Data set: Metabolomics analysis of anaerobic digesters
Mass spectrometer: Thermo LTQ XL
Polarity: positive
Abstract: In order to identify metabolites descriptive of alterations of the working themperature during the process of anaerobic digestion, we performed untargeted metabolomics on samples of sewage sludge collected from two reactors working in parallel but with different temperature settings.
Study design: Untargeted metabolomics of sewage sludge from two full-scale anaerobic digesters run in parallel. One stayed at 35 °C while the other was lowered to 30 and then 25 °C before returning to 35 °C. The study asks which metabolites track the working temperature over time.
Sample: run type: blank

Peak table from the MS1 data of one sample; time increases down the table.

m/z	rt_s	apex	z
262.041	967	7.1e3	-
158.012	968	2.2e5	1
288.117	969	9.8e3	-
83.060	969	9.7e3	-
172.907	969	8.5e3	-
107.055	969	5.5e3	-
98.975	970	2.2e4	-
164.102	970	1.4e4	-
139.991	970	1.3e4	-
198.483	970	6.0e3	-
165.109	971	2.0e5	1
546.399	971	2.8e4	-
277.477	971	1.9e4	-
185.021	971	1.4e4	-
218.974	971	1.2e4	-
200.036	971	9.0e3	-
158.000	971	8.9e3	-
194.717	971	8.4e3	-
259.060	971	7.8e3	-
256.954	972	1.0e4	-
124.095	973	2.1e4	-
419.276	973	1.5e4	-
184.045	973	1.4e4	-
172.152	973	9.5e3	-
193.143	973	9.0e3	-
320.979	973	8.2e3	-
192.544	973	7.9e3	-
109.076	974	8.5e3	-
241.528	975	1.2e4	-
98.964	975	8.0e3	-
77.071	976	2.7e4	-
114.091	976	2.1e4	-
256.947	976	1.9e4	-
146.095	976	9.1e3	-
81.520	977	1.2e4	-
268.097	977	2.8e4	-
204.141	977	1.6e4	-
321.131	977	1.3e4	-
177.006	977	1.2e4	-
167.963	977	1.1e4	-
143.994	977	9.7e3	-
257.968	977	9.1e3	-
267.171	977	8.7e3	-
459.351	977	8.5e3	-
98.975	978	3.0e4	-
118.086	978	2.4e4	-
279.159	978	2.1e4	-
256.951	978	2.1e4	-
117.113	978	1.8e4	-
155.154	978	1.2e4	-
286.107	978	1.1e4	-
590.424	978	8.5e3	-
59.047	978	8.1e3	-
436.253	978	7.1e3	-
200.042	979	1.6e4	-
139.999	979	9.9e3	-
97.999	979	8.1e3	-
124.094	980	2.8e4	-
158.985	980	2.5e4	-
165.050	980	1.1e4	-
59.054	980	5.6e3	-
200.018	981	3.2e4	-
80.993	981	1.5e4	-
274.273	981	1.0e4	-
180.994	981	9.5e3	-
164.104	982	2.5e4	-
200.029	982	1.7e4	-
356.472	982	1.3e4	-
223.005	982	7.2e3	-
200.019	983	3.7e4	-
256.939	983	1.1e4	-
139.990	983	1.0e4	-
325.073	985	2.2e4	-
306.263	985	1.5e4	-
164.107	985	6.4e4	-
164.106	985	5.2e4	-
286.108	985	1.5e4	-
151.096	985	1.3e4	-
66.150	985	1.1e4	-
499.374	985	7.3e3	-
109.076	985	7.1e3	-
463.302	986	1.8e4	-
206.991	986	1.7e4	-
139.987	986	1.5e4	-
326.067	986	1.4e4	-
218.974	986	1.1e4	-
163.132	986	9.5e3	-
82.970	986	8.2e3	-
262.042	986	8.2e3	-
200.945	986	7.4e3	-
241.528	987	1.6e4	-
153.090	987	1.3e4	-
114.892	987	9.4e3	-
162.989	987	8.1e3	-
218.996	988	3.0e4	-
197.955	988	1.5e4	-
164.079	988	1.4e4	-
277.104	988	1.2e4	-
201.020	988	9.7e3	-
512.930	988	8.4e3	-
117.113	989	1.2e4	-
200.032	989	8.7e3	-
146.094	990	1.3e4	-
164.140	990	1.2e4	-
232.929	990	1.1e4	-
164.099	990	9.9e3	-
59.067	990	9.4e3	-
98.975	991	3.2e4	-
200.030	991	1.6e4	-
172.907	991	9.1e3	-
81.044	991	8.1e3	-
64.015	992	1.9e5	-
256.950	992	1.4e4	-
166.114	992	1.0e4	-
181.979	992	7.7e3	-
100.112	992	7.2e3	-
158.985	993	1.7e4	-
198.483	993	7.4e3	-
523.302	994	4.3e4	1
146.094	994	2.2e4	-
200.037	994	8.6e3	-
330.897	994	8.1e3	-
228.002	995	1.1e4	-
302.305	995	1.0e4	-
208.990	995	8.7e3	-
200.027	996	2.6e4	-
286.107	996	1.2e4	-
590.425	996	1.1e4	-
166.115	996	1.0e4	-
251.185	996	7.1e3	-
139.992	996	5.5e3	-
81.988	997	4.5e4	-
124.086	997	1.0e4	-
358.367	997	7.7e3	-
104.107	998	1.6e4	-
165.115	998	1.2e4	-
301.983	998	6.5e3	-
59.067	999	6.5e3	-
256.954	1000	7.7e3	-
164.106	1001	3.8e4	-
200.019	1001	2.2e4	-
90.525	1001	9.9e3	-
325.069	1001	9.1e3	-
195.122	1001	8.6e3	-
118.086	1002	2.0e4	-
200.042	1002	1.3e4	-
207.159	1002	9.0e3	-
282.013	1002	7.7e3	-
109.076	1002	6.8e3	-
98.975	1003	3.3e4	-
167.110	1005	9.7e3	-
80.993	1005	9.4e3	-
267.172	1005	8.2e3	-
165.050	1005	7.1e3	-
114.091	1006	1.7e4	-
256.939	1006	1.5e4	-
146.099	1006	1.1e4	-
321.130	1006	9.8e3	-
202.019	1007	1.2e4	-
411.321	1007	1.2e4	-
503.376	1007	8.8e3	-
158.985	1008	1.6e4	-
330.336	1008	1.2e4	-
139.991	1008	1.1e4	-
180.995	1008	6.6e3	-
268.097	1009	2.0e4	-
307.488	1009	1.4e4	-
200.026	1010	4.4e4	-
204.994	1010	2.6e4	-
286.108	1010	1.1e4	-
131.162	1010	7.4e3	-
200.019	1010	2.9e4	-
286.483	1010	1.2e4	-
191.022	1010	1.1e4	-
208.990	1010	1.1e4	-
242.087	1010	1.0e4	-
72.879	1010	5.6e3	-
326.068	1011	1.7e4	-
105.042	1011	7.7e3	-
507.328	1012	1.1e4	-
215.931	1012	7.7e3	-
223.010	1012	7.4e3	-
114.893	1013	1.2e4	-
163.968	1014	3.0e4	-
164.115	1014	2.5e4	-
158.986	1014	1.4e4	-
590.426	1014	9.8e3	-
143.994	1014	8.1e3	-
165.109	1015	2.1e5	-
136.940	1015	1.4e5	-
219.037	1015	1.5e4	-
83.060	1015	1.3e4	-
193.143	1016	1.1e4	-
568.331	1017	1.0e4	-
358.367	1017	9.4e3	-
120.966	1018	2.7e4	-
124.087	1018	1.3e4	-
150.094	1018	1.1e4	-
64.015	1018	2.0e5	-
81.987	1018	5.0e4	-
200.027	1018	2.4e4	-
435.250	1018	2.3e4	-
200.019	1018	2.3e4	-
158.987	1018	1.6e4	-
104.107	1018	1.6e4	-
109.076	1018	8.9e3	-
302.305	1018	8.8e3	-
183.061	1018	7.1e3	-
199.180	1019	9.1e3	-
81.520	1020	8.7e3	-
164.106	1022	6.2e4	-
165.965	1022	2.1e4	-
243.287	1022	1.3e4	-
268.102	1022	1.0e4	-
158.981	1022	9.6e3	-
232.928	1022	8.3e3	-
90.525	1022	8.2e3	-
241.528	1023	9.1e3	-
163.132	1023	8.8e3	-
301.984	1023	8.2e3	-
572.941	1023	7.3e3	-
158.996	1024	3.2e5	-
287.116	1024	7.5e4	1
200.018	1024	2.7e4	-
98.975	1024	2.4e4	-
172.907	1024	8.4e3	-
256.951	1025	1.6e4	-
286.107	1025	1.0e4	-
74.096	1026	1.3e5	-
330.337	1026	8.8e3	-
114.091	1026	1.7e4	-
200.019	1027	2.9e4	-
286.121	1027	1.5e4	-
104.107	1027	1.4e4	-
164.079	1027	1.3e4	-
153.090	1027	1.2e4	-
507.329	1027	1.2e4	-
60.057	1027	1.1e4	-
158.000	1027	6.0e3	-
197.956	1028	7.6e3	-
414.953	1030	2.2e4	-
158.012	1031	1.4e5	-
83.060	1031	9.7e3	-
302.305	1031	8.5e3	-
131.162	1031	7.5e3	-
200.013	1032	9.6e3	-
436.253	1032	8.5e3	-
200.031	1032	7.7e3	-
120.966	1033	1.4e4	-
306.263	1033	1.3e4	-
155.154	1033	8.7e3	-
176.139	1035	2.5e4	-
164.099	1035	1.0e4	-
109.076	1035	1.0e4	-
411.321	1035	8.8e3	-
242.087	1035	1.2e4	-
267.171	1035	9.9e3	-
256.952	1035	9.3e3	-
100.112	1035	7.6e3	-
98.975	1037	2.4e4	-
168.122	1037	9.8e3	-
153.090	1037	9.4e3	-
590.424	1037	7.8e3	-
547.402	1037	6.8e3	-
167.110	1038	8.4e3	-
112.896	1039	2.5e4	-
317.989	1040	1.1e4	-
199.001	1040	1.1e4	-
191.022	1040	9.7e3	-
105.042	1040	9.0e3	-
158.996	1041	2.1e5	-
325.073	1041	1.7e4	-
81.987	1042	5.1e4	-
370.295	1042	1.9e4	-
326.067	1042	1.8e4	-
164.079	1042	1.3e4	-
256.946	1042	1.2e4	-
79.991	1042	1.2e4	-
164.140	1042	1.2e4	-
164.118	1043	1.4e4	-
278.955	1043	1.3e4	-
131.162	1043	7.7e3	-
218.974	1043	7.0e3	-
391.224	1043	6.8e3	-
158.996	1043	2.1e5	-
193.143	1043	1.1e4	-
459.351	1043	7.0e3	-
114.091	1044	2.0e4	-
241.528	1044	1.2e4	-
158.001	1044	7.5e3	-
358.367	1047	1.0e4	-
180.994	1047	7.0e3	-
257.968	1048	5.5e3	-
98.975	1049	2.9e4	-
164.116	1049	2.4e4	-
222.005	1049	1.4e4	-
268.102	1049	1.3e4	-
207.159	1049	7.6e3	-
287.116	1050	7.2e4	-
117.113	1051	1.3e4	-
398.002	1051	8.5e3	-
143.994	1051	7.5e3	-
164.113	1052	6.4e4	-
164.106	1052	5.5e4	-
200.028	1052	2.2e4	-
200.019	1052	2.0e4	-
79.991	1052	1.0e4	-
199.180	1052	9.8e3	-
159.999	1053	9.0e3	-
109.076	1053	8.7e3	-
232.928	1053	7.0e3	-
452.917	1053	5.2e3	-
194.721	1054	8.7e3	-
112.895	1055	2.9e4	-
158.984	1055	1.4e4	-
256.946	1055	1.2e4	-
120.966	1055	1.0e4	-
107.055	1055	6.7e3	-
165.109	1056	2.3e5	1
171.149	1056	6.5e4	-
118.086	1056	1.0e4	-
60.057	1056	1.0e4	-
302.305	1056	7.6e3	-
64.015	1057	1.6e5	-
474.974	1057	1.0e4	-
200.019	1058	2.2e4	-
256.952	1058	1.3e4	-
204.141	1058	1.1e4	-
131.162	1058	7.3e3	-
149.117	1058	7.0e3	-
200.027	1059	2.0e4	-
81.520	1059	1.4e4	-
158.986	1059	9.6e3	-
164.106	1060	7.0e4	-
193.142	1060	9.1e3	-
144.982	1060	4.2e4	-
199.001	1060	1.2e4	-
139.991	1060	8.5e3	-
287.116	1061	8.6e4	-
384.083	1061	1.2e4	-
80.993	1061	1.2e4	-
153.090	1061	9.2e3	-
183.061	1061	8.6e3	-
228.493	1062	7.7e3	-
136.940	1064	1.4e5	-
325.072	1064	1.6e4	-
274.274	1064	1.6e4	-
164.099	1064	1.4e4	-
117.113	1065	1.5e4	-
114.893	1065	1.3e4	-
164.115	1066	2.9e4	-
155.154	1066	1.0e4	-
200.013	1066	1.0e4	-
503.376	1066	9.9e3	-
358.367	1066	9.5e3	-
277.105	1066	9.0e3	-
168.122	1066	9.0e3	-
124.087	1066	8.7e3	-
164.140	1067	1.6e4	-
90.525	1067	1.1e4	-
104.107	1068	1.3e4	-
200.042	1068	1.1e4	-
365.157	1068	8.4e3	-
83.060	1069	1.0e4	-
251.185	1070	5.5e3	-
114.091	1071	1.6e4	-
200.028	1071	1.5e4	-
286.107	1071	1.4e4	-
98.975	1071	1.3e4	-
268.099	1071	9.9e3	-
298.994	1071	7.7e3	-
88.075	1072	9.4e4	-
286.119	1072	2.6e4	-
286.108	1072	1.0e4	-
207.158	1072	6.5e3	-
278.955	1073	1.1e4	-
79.990	1073	9.8e3	-
81.520	1073	8.2e3	-
164.107	1074	6.4e4	-
268.103	1074	1.3e4	-
164.079	1074	1.2e4	-
222.004	1074	9.2e3	-
193.143	1074	8.6e3	-
228.493	1074	5.6e3	-
118.086	1075	1.9e4	-
611.354	1075	1.5e4	-
240.999	1075	1.3e4	-
256.955	1075	5.4e3	-
289.112	1076	9.2e3	-
158.996	1077	2.4e5	1
98.975	1077	2.1e4	-
151.096	1077	1.3e4	-
146.099	1077	1.1e4	-
277.104	1077	1.0e4	-
503.377	1077	9.7e3	-
109.076	1077	8.0e3	-
200.032	1077	6.2e3	-
131.162	1077	9.2e3	-
130.058	1077	7.5e3	-
163.132	1077	7.4e3	-
